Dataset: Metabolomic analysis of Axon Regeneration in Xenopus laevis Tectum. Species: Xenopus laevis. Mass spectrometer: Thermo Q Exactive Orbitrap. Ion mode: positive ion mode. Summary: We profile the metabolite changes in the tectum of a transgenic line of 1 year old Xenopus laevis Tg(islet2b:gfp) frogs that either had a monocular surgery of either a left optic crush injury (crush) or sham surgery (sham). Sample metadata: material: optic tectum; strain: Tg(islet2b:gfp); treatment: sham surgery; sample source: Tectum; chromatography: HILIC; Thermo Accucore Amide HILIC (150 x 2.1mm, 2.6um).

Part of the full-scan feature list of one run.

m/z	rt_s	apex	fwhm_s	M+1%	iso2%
215.1246	149	3.4e5	7	-	-
313.1973	149	3.3e5	7	-	-
320.2935	149	3.3e5	6	-	-
119.1177	149	3.2e5	6	-	-
195.1485	149	3.1e5	6	-	-
239.1480	149	3.0e5	6	-	-
251.1843	149	3.0e5	4	-	-
114.1276	149	2.9e5	6	-	-
158.1534	149	2.9e5	6	-	-
127.1227	149	2.8e5	6	-	-
258.2781	149	2.8e5	6	-	-
345.2297	149	2.7e5	6	-	-
137.0584	149	2.7e5	4	-	-
296.2420	149	2.6e5	4	-	-
228.2314	149	2.5e5	6	-	-
250.2004	149	2.4e5	6	-	-
393.2844	149	2.4e5	7	-	-
222.1692	149	2.2e5	4	-	-
376.3560	149	1.9e5	6	-	-
523.3205	149	1.9e5	7	-	-
368.2878	149	1.8e5	6	-	-
193.1329	149	1.8e5	4	-	-
271.3178	149	1.8e5	7	-	-
300.2884	149	1.7e5	6	-	-
90.9769	149	1.6e5	7	-	-
434.2650	149	1.5e5	7	-	-
576.4303	149	1.4e5	6	-	-
243.2866	149	1.4e5	3	-	-
405.0517	149	1.3e5	6	-	-
599.3875	149	1.3e5	7	-	-
315.3074	149	1.3e5	5	-	-
300.3161	149	1.3e5	4	-	-
338.1483	149	1.3e5	4	-	-
367.2940	149	1.2e5	6	-	-
257.1780	149	1.1e5	4	-	-
278.1163	149	1.1e5	5	-	-
330.1984	149	1.0e5	7	-	-
594.2952	149	1.0e5	5	-	-
283.1740	149	1.0e5	4	-	-
95.0606	151	8.5e5	4	-	-
87.0920	151	7.3e5	4	-	-
100.1122	151	4.2e5	6	-	-
342.3353	151	4.1e5	5	-	-
121.0161	151	3.7e5	4	-	-
69.0452	151	3.7e5	5	-	-
81.9882	151	2.2e5	5	-	-
358.2263	153	8.4e5	4	-	-
520.3307	153	7.2e5	4	-	-
175.0011	153	6.1e5	5	-	-
154.0718	153	5.2e5	5	-	-
196.2052	153	4.6e5	6	-	-
81.0451	153	4.4e5	4	-	-
159.0272	153	4.4e5	4	-	-
123.0789	153	3.7e5	5	-	-
836.5190	153	3.6e5	4	38	-
359.2296	153	3.5e5	4	-	-
362.2461	153	2.8e5	4	38	-
368.3508	153	2.7e5	5	-	-
537.3376	153	2.3e5	5	-	-
316.3198	153	2.3e5	6	-	-
282.1900	153	2.2e5	4	-	-
774.5393	153	2.2e5	6	57	-
525.2861	153	2.1e5	4	-	-
106.0863	153	2.1e5	4	-	-
374.2608	153	2.0e5	6	-	-
272.0992	153	2.0e5	5	-	-
569.3120	153	1.9e5	5	-	-
264.0911	153	1.9e5	6	-	-
331.2076	153	1.8e5	6	-	-
121.9742	153	1.7e5	6	-	-
659.3501	153	1.7e5	5	-	-
341.3957	153	1.5e5	6	-	-
360.2366	153	1.5e5	7	-	-
91.0535	153	1.4e5	5	-	-
87.7129	153	1.4e5	5	-	-
97.0762	153	1.4e5	6	-	-
213.2317	153	1.4e5	6	-	-
87.7147	153	1.3e5	7	-	-
326.2523	153	1.3e5	8	-	-
101.1074	153	1.3e5	5	-	-
789.4240	153	1.3e5	7	-	-
571.2983	153	1.2e5	6	-	-
398.2398	153	1.2e5	8	-	-
195.0982	153	1.1e5	4	-	-
753.5156	153	1.1e5	7	-	-
468.3876	153	1.1e5	5	-	-
87.7120	153	1.1e5	8	-	-
246.0258	153	1.1e5	6	-	-
129.1019	153	1.0e5	6	-	-
87.7156	160	1.4e5	8	-	-
368.3511	161	1.4e6	4	18	-
631.2987	161	1.4e6	4	22	26
81.9882	161	1.3e6	4	-	-
242.2834	161	1.3e6	3	15	-
587.2728	161	1.3e6	4	-	-
349.1821	161	1.3e6	3	-	-
118.1226	161	1.3e6	3	-	-
116.1069	161	1.3e6	4	-	-
553.3119	161	1.2e6	4	35	-
271.2735	161	1.2e6	3	14	-
299.3048	161	1.2e6	3	-	-
324.1500	161	1.2e6	4	22	-
91.0544	161	1.2e6	3	-	-
285.3271	161	1.2e6	4	18	-
453.2080	161	1.2e6	4	13	-
520.3311	161	1.1e6	4	17	-
330.3143	161	1.1e6	3	19	-
641.3641	161	1.1e6	4	38	-
285.2892	161	1.1e6	3	21	-
708.4871	161	1.1e6	3	29	-
340.3199	161	1.1e6	3	-	-
654.3957	161	1.1e6	3	50	33
352.1812	161	1.1e6	3	26	-
354.4082	161	1.0e6	3	28	-
522.3176	161	1.0e6	3	26	22
685.3903	161	9.9e5	4	36	-
836.5193	161	9.8e5	4	47	19
493.3117	161	9.6e5	4	-	-
675.3250	161	9.5e5	4	-	-
509.2858	161	9.4e5	7	-	-
393.2079	161	9.4e5	4	18	-
302.2833	161	9.3e5	3	-	-
698.4215	161	9.3e5	3	31	34
497.2342	161	8.9e5	4	-	-
258.2783	161	8.9e5	3	-	-
133.0758	161	8.8e5	4	-	-
359.2213	161	8.7e5	4	-	-
564.3572	161	8.5e5	4	26	-
444.3304	161	8.1e5	3	29	-
376.3561	161	8.1e5	3	22	-
543.2467	161	7.5e5	4	-	-
280.2991	161	7.5e5	4	-	-
272.2938	161	7.4e5	4	-	-
177.0878	161	7.4e5	4	-	-
119.0853	161	7.3e5	3	-	-
336.2361	161	7.0e5	3	-	-
121.9743	161	6.8e5	4	-	-
196.2054	161	6.7e5	4	-	-
308.2422	161	6.7e5	4	-	-
752.5135	161	6.6e5	4	27	-
719.3508	161	6.5e5	4	-	-
71.0820	161	6.3e5	3	-	-
331.2078	161	6.1e5	4	-	-
371.0911	161	6.1e5	3	-	-
774.5407	161	6.1e5	4	40	-
437.2342	161	6.0e5	4	-	-
541.2604	161	6.0e5	3	-	-
449.2857	161	5.9e5	4	-	-
114.1277	161	5.8e5	3	-	-
239.1481	161	5.7e5	4	-	-
172.1691	161	5.7e5	4	-	-
581.3643	161	5.6e5	4	-	-
537.3380	161	5.4e5	4	-	-
242.2470	161	5.3e5	4	-	-
527.2728	161	5.2e5	4	-	-
254.2834	161	5.2e5	3	-	-
478.2914	161	5.1e5	4	-	-
571.2991	161	5.1e5	5	-	-
200.2003	161	5.1e5	4	-	-
742.4479	161	5.1e5	3	46	33
481.2604	161	5.0e5	4	-	-
414.3352	161	4.8e5	4	-	-
334.2860	161	4.7e5	4	-	-
483.2469	161	4.7e5	4	-	-
374.2611	161	4.7e5	4	-	-
328.2317	161	4.6e5	3	-	-
188.1639	161	4.6e5	4	-	-
94.0654	161	4.6e5	5	-	-
729.4162	161	4.6e5	4	-	-
465.2597	161	4.6e5	4	-	-
763.3768	161	4.6e5	7	-	-
696.4354	161	4.6e5	4	-	-
344.2111	161	4.6e5	3	-	-
589.2696	161	4.5e5	7	-	-
313.1975	161	4.5e5	4	-	-
330.1987	161	4.4e5	3	-	-
101.1075	161	4.3e5	4	-	-
390.3351	161	4.2e5	4	-	-
615.3248	161	4.1e5	4	-	-
608.3831	161	4.0e5	4	-	-
421.3158	161	4.0e5	6	-	-
362.3040	161	4.0e5	4	-	-
585.2864	161	3.9e5	4	-	-
356.3148	161	3.8e5	4	-	-
129.1384	161	3.8e5	4	-	-
91.0535	161	3.8e5	4	-	-
438.3774	161	3.8e5	5	-	-
773.4422	161	3.8e5	5	-	-
370.3667	161	3.7e5	4	-	-
230.2471	161	3.7e5	4	-	-
786.4737	161	3.5e5	4	-	-
328.3198	161	3.5e5	4	-	-
339.2633	161	3.4e5	4	-	-
310.2728	161	3.4e5	4	-	-
499.2206	161	3.4e5	4	-	-
352.2520	161	3.3e5	4	-	-
652.4088	161	3.3e5	4	-	-
375.1951	161	3.3e5	4	-	-
286.2729	161	3.3e5	5	-	-
362.2468	161	3.3e5	4	-	-
